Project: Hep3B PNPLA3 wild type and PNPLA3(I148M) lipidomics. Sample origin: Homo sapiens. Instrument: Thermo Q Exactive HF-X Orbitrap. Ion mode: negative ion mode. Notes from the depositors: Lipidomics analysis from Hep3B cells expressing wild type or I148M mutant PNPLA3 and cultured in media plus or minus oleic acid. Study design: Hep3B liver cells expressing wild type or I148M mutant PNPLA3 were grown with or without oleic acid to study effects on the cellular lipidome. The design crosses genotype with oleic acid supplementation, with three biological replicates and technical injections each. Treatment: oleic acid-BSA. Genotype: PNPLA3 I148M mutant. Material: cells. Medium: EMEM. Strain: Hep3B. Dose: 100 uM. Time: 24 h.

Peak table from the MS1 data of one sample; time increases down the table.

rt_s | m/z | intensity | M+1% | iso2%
42 | 210.8836 | 4.5e4 | - | -
52 | 452.9225 | 2.5e5 | 8 | -
52 | 242.9432 | 1.7e5 | - | -
52 | 231.9917 | 8.8e4 | - | -
52 | 306.9189 | 8.8e4 | - | -
52 | 238.9313 | 7.8e4 | - | -
52 | 217.9760 | 6.9e4 | - | -
52 | 264.9343 | 6.5e4 | - | -
52 | 374.9064 | 6.1e4 | - | -
52 | 578.8687 | 5.9e4 | - | -
52 | 249.9635 | 5.7e4 | - | -
52 | 332.9220 | 5.6e4 | - | -
52 | 442.8938 | 5.3e4 | - | -
52 | 510.8811 | 5.2e4 | - | -
52 | 646.8562 | 3.8e4 | - | -
52 | 308.9160 | 3.7e4 | - | -
52 | 400.9088 | 3.6e4 | - | -
53 | 520.9099 | 1.9e5 | 11 | -
53 | 588.8973 | 1.7e5 | 17 | -
53 | 226.9656 | 1.0e5 | 11 | 14
53 | 724.8725 | 9.6e4 | 11 | -
53 | 202.9283 | 9.5e4 | - | -
53 | 792.8600 | 6.4e4 | - | -
53 | 294.9529 | 4.0e4 | - | -
53 | 298.9428 | 4.0e4 | - | -
53 | 860.8480 | 3.9e4 | - | -
53 | 928.8356 | 3.7e4 | - | -
54 | 656.8850 | 1.0e5 | 21 | -
54 | 452.2375 | 8.0e4 | - | -
54 | 249.0224 | 7.3e4 | - | -
54 | 289.1081 | 6.1e4 | 21 | -
54 | 384.2503 | 5.5e4 | - | -
54 | 374.2213 | 3.7e4 | - | -
55 | 259.0974 | 1.7e5 | 15 | -
55 | 248.9020 | 1.4e5 | - | -
55 | 365.1393 | 8.2e4 | 20 | -
55 | 219.8782 | 5.6e4 | - | -
55 | 395.1497 | 4.1e4 | - | -
55 | 218.8774 | 3.6e4 | - | -
55 | 263.0382 | 7.6e4 | - | -
55 | 457.1655 | 7.1e4 | 29 | -
55 | 257.0817 | 5.6e4 | 29 | -
55 | 239.0921 | 4.4e4 | - | -
55 | 471.1815 | 4.0e4 | - | -
55 | 238.0717 | 3.9e4 | - | -
56 | 429.0798 | 2.5e5 | 25 | -
56 | 351.1236 | 2.1e5 | 18 | -
56 | 333.1130 | 1.7e5 | 27 | -
56 | 335.1289 | 1.1e5 | 22 | -
56 | 211.0759 | 1.0e5 | - | -
56 | 222.8777 | 8.8e4 | - | -
56 | 439.1548 | 7.8e4 | 28 | -
56 | 229.0865 | 7.1e4 | 19 | -
56 | 216.8791 | 6.2e4 | - | -
56 | 220.8770 | 6.1e4 | - | -
56 | 441.1708 | 5.5e4 | 29 | -
56 | 543.0727 | 4.8e4 | - | -
56 | 262.0747 | 4.1e4 | - | -
56 | 221.8784 | 4.0e4 | - | -
56 | 364.1553 | 3.8e4 | 28 | -
57 | 623.2436 | 2.2e5 | 46 | 14
57 | 447.1341 | 2.0e5 | 18 | -
57 | 525.1526 | 1.8e5 | 35 | -
57 | 729.2857 | 1.3e5 | 50 | 17
57 | 631.1947 | 9.7e4 | 33 | -
57 | 211.0971 | 9.4e4 | - | -
57 | 835.3277 | 5.3e4 | 59 | -
57 | 922.4805 | 4.8e4 | 63 | -
57 | 224.8798 | 4.4e4 | - | -
57 | 205.0134 | 3.6e4 | - | -
58 | 419.1110 | 2.7e5 | 23 | -
58 | 242.1758 | 2.4e5 | 13 | -
58 | 459.0686 | 8.4e4 | - | -
58 | 221.0814 | 3.8e4 | - | -
58 | 215.1285 | 3.5e4 | - | -
59 | 229.1440 | 3.9e4 | - | -
60 | 285.0767 | 2.8e5 | 18 | -
60 | 266.9887 | 1.2e5 | 17 | 42
61 | 295.1548 | 1.0e5 | 24 | -
61 | 213.0552 | 4.0e4 | - | -
61 | 255.0662 | 3.6e4 | - | -
64 | 433.1401 | 5.2e4 | 30 | -
65 | 423.1633 | 9.7e4 | 23 | -
66 | 401.1791 | 3.9e4 | - | -
67 | 210.8835 | 1.2e5 | - | -
68 | 212.8813 | 9.3e4 | - | -
68 | 236.1050 | 7.9e4 | 15 | -
68 | 271.0158 | 7.2e4 | - | -
68 | 235.1699 | 3.9e4 | - | -
69 | 239.0669 | 3.6e4 | - | -
70 | 297.1528 | 1.5e5 | 17 | 7
70 | 221.1543 | 5.2e4 | 20 | -
71 | 239.1285 | 2.4e5 | 15 | -
71 | 236.1414 | 4.1e4 | - | -
73 | 242.0819 | 1.3e5 | 17 | -
74 | 387.2863 | 1.3e5 | 20 | -
75 | 309.1740 | 3.4e5 | 17 | -
75 | 308.0750 | 9.1e4 | 11 | -
76 | 599.3434 | 3.7e4 | - | -
79 | 388.1553 | 1.0e5 | - | -
79 | 293.1394 | 8.4e4 | 17 | -
79 | 502.1485 | 3.9e4 | - | -
79 | 278.1397 | 3.6e4 | - | -
80 | 353.2002 | 1.9e5 | 20 | 5
83 | 397.2263 | 9.4e4 | 23 | -
85 | 280.1553 | 5.8e4 | - | -
85 | 441.2524 | 5.6e4 | - | -
88 | 315.2538 | 5.8e4 | 17 | -
89 | 325.1841 | 2.6e5 | 21 | 2
91 | 233.1544 | 5.7e4 | 17 | -
97 | 555.2725 | 2.1e5 | 38 | 7
97 | 415.3178 | 3.8e4 | 24 | -
98 | 353.2003 | 3.0e5 | 14 | 4
98 | 221.1543 | 5.3e4 | 15 | -
102 | 397.2263 | 1.6e5 | 21 | -
104 | 512.2991 | 3.8e4 | 27 | -
105 | 391.2853 | 1.0e5 | 24 | -
105 | 441.2525 | 9.1e4 | 22 | -
106 | 485.2789 | 5.1e4 | 27 | -
106 | 612.3303 | 3.9e4 | - | -
107 | 293.1792 | 3.1e5 | 15 | 4
109 | 524.2781 | 1.8e5 | 31 | 4
111 | 250.1446 | 1.1e5 | 13 | -
113 | 588.3306 | 9.1e4 | 40 | 7
115 | 538.3149 | 1.8e5 | 32 | 5
115 | 564.3305 | 5.6e4 | 30 | -
117 | 552.2732 | 7.8e4 | 39 | -
119 | 476.2779 | 5.0e4 | 24 | -
123 | 528.2730 | 1.1e5 | 31 | 8
123 | 378.1534 | 6.7e4 | - | -
126 | 526.3148 | 8.0e4 | 28 | -
129 | 264.1605 | 2.2e5 | 19 | -
129 | 337.2054 | 1.5e5 | 20 | -
132 | 597.3045 | 6.5e4 | 27 | -
142 | 381.2316 | 1.0e5 | 22 | -
148 | 473.2824 | 1.9e5 | 33 | 7
149 | 425.2577 | 6.1e4 | 31 | -
154 | 469.2840 | 3.8e4 | - | -
155 | 608.3180 | 8.6e4 | 44 | -
158 | 321.2100 | 8.3e4 | - | -
159 | 515.2625 | 1.2e5 | - | -
159 | 447.2751 | 5.0e4 | - | -
160 | 271.0158 | 1.6e5 | - | -
160 | 401.0824 | 5.3e4 | - | -
161 | 641.3773 | 2.1e5 | - | -
161 | 339.1997 | 1.3e5 | 21 | -
161 | 777.3521 | 4.9e4 | - | -
161 | 295.2276 | 4.7e4 | - | -
162 | 232.9862 | 1.6e5 | - | -
162 | 1101.7807 | 5.5e4 | - | -
162 | 288.2926 | 5.0e4 | - | -
162 | 441.2466 | 4.0e4 | - | -
162 | 302.8295 | 3.7e4 | - | -
163 | 506.3247 | 2.5e5 | 41 | -
163 | 299.9187 | 1.5e5 | - | -
163 | 214.5207 | 9.5e4 | - | -
163 | 212.9643 | 5.5e4 | - | -
163 | 573.6397 | 4.1e4 | - | -
163 | 703.3479 | 3.9e4 | - | -
164 | 329.0324 | 1.1e5 | - | -
164 | 512.3625 | 9.1e4 | - | -
164 | 384.9351 | 7.9e4 | - | -
164 | 709.3648 | 7.4e4 | - | -
164 | 281.2486 | 4.2e4 | - | -
165 | 642.3807 | 8.9e4 | - | -
165 | 275.0761 | 7.4e4 | - | -
165 | 634.3336 | 5.9e4 | - | -
165 | 256.9548 | 4.6e4 | - | -
165 | 376.0672 | 4.3e4 | - | -
165 | 280.9827 | 3.9e4 | - | -
165 | 413.2462 | 3.8e4 | - | -
165 | 348.9538 | 3.8e4 | - | -
166 | 212.9787 | 2.7e5 | - | -
166 | 553.3253 | 1.1e5 | 47 | -
166 | 210.9687 | 6.9e4 | - | -
166 | 359.0706 | 5.1e4 | - | -
166 | 1013.7296 | 4.7e4 | - | -
166 | 297.0589 | 4.5e4 | - | -
166 | 692.4148 | 3.7e4 | - | -
167 | 314.1121 | 7.6e4 | - | -
167 | 387.1027 | 4.6e4 | - | -
167 | 492.2660 | 3.9e4 | - | -
167 | 301.0999 | 3.9e4 | - | -
170 | 491.2621 | 1.2e5 | - | -
170 | 214.5185 | 4.0e4 | - | -
171 | 423.2750 | 4.7e4 | - | -
171 | 506.2894 | 3.7e4 | - | -
176 | 301.2171 | 7.0e4 | - | -
181 | 524.3356 | 9.8e4 | 30 | -
186 | 436.2831 | 1.2e5 | 26 | -
187 | 599.3202 | 2.0e5 | 30 | 8
190 | 526.3513 | 6.7e4 | 29 | -
192 | 554.3461 | 2.4e5 | 35 | 6
195 | 271.2279 | 9.6e4 | 18 | -
195 | 462.2991 | 4.1e4 | - | -
195 | 466.2937 | 1.1e5 | 26 | -
209 | 327.2328 | 1.9e5 | 22 | -
209 | 297.2434 | 4.4e4 | - | -
226 | 253.2170 | 7.5e4 | - | -
226 | 353.1426 | 4.2e4 | 37 | -
